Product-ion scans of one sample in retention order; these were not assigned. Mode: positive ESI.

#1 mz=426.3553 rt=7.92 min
95.085 8
109.100 14
123.120 5
307.260 100
308.266 28
309.270 5
426.356 19

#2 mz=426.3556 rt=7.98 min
307.262 21
308.264 8
322.307 100
323.311 22
324.317 4
426.360 3

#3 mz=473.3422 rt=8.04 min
115.964 12
140.001 5
142.997 7
195.917 6
269.143 6
473.341 100

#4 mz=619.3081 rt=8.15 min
499.359 10
500.367 4
619.308 100

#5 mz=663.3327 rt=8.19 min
543.386 4
544.391 2
561.397 2
563.401 1
564.403 1
661.397 1
663.333 100

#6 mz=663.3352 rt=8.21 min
133.086 3
543.384 9
561.396 2
563.401 2
663.334 100

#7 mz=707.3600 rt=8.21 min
587.409 6
605.421 4
606.419 4
607.422 5
707.360 100

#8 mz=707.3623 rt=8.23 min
587.409 5
605.421 3
607.429 4
705.415 3
707.362 100

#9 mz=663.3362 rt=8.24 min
543.387 6
663.335 100

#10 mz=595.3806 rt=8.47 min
469.242 3
595.381 100

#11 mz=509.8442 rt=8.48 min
333.189 5
397.161 4
507.327 100
508.329 39

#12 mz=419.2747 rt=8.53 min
293.133 8
297.275 34
298.279 26
333.159 3
419.275 100

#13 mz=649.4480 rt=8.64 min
649.449 100

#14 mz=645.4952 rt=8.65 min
117.089 34
133.085 100
177.109 96
221.137 33
257.240 53
301.271 38
365.164 37
545.221 56
627.467 48

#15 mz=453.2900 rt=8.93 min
133.082 22
333.184 15
453.290 100

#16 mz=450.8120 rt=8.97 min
369.293 100
370.298 29
371.296 8

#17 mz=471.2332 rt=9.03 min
142.937 17
391.274 5
471.232 100

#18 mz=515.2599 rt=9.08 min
133.087 3
142.937 9
239.146 5
395.312 6
396.310 3
411.305 3
435.301 3
515.261 100

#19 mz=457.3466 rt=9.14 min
194.139 6
308.291 100
309.293 24
310.297 6
337.304 9
339.322 21
340.324 7
352.325 5
457.345 98

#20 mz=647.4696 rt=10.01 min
647.471 100

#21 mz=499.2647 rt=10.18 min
142.937 11
419.304 4
420.307 1
497.351 1
499.265 100

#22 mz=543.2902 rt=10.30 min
142.937 5
423.336 4
463.331 5
543.291 100

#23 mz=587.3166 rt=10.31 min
467.368 10
468.376 5
508.362 5
587.317 100

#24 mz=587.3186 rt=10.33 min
467.368 11
468.376 3
587.318 100

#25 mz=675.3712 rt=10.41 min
675.372 100

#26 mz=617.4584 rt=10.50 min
617.457 100

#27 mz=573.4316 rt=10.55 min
573.430 100

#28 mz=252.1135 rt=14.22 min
117.070 5
131.072 4
132.079 4
133.088 12
134.096 27
144.080 8
145.086 10
146.095 20
148.113 5
158.096 10
159.102 8
160.110 15
161.115 6
162.090 5
176.142 100
177.144 13
184.051 11
252.113 79

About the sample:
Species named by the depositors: Homo sapiens
Instrument: maXis
Run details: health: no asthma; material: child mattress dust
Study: Mattress Dust
MassIVE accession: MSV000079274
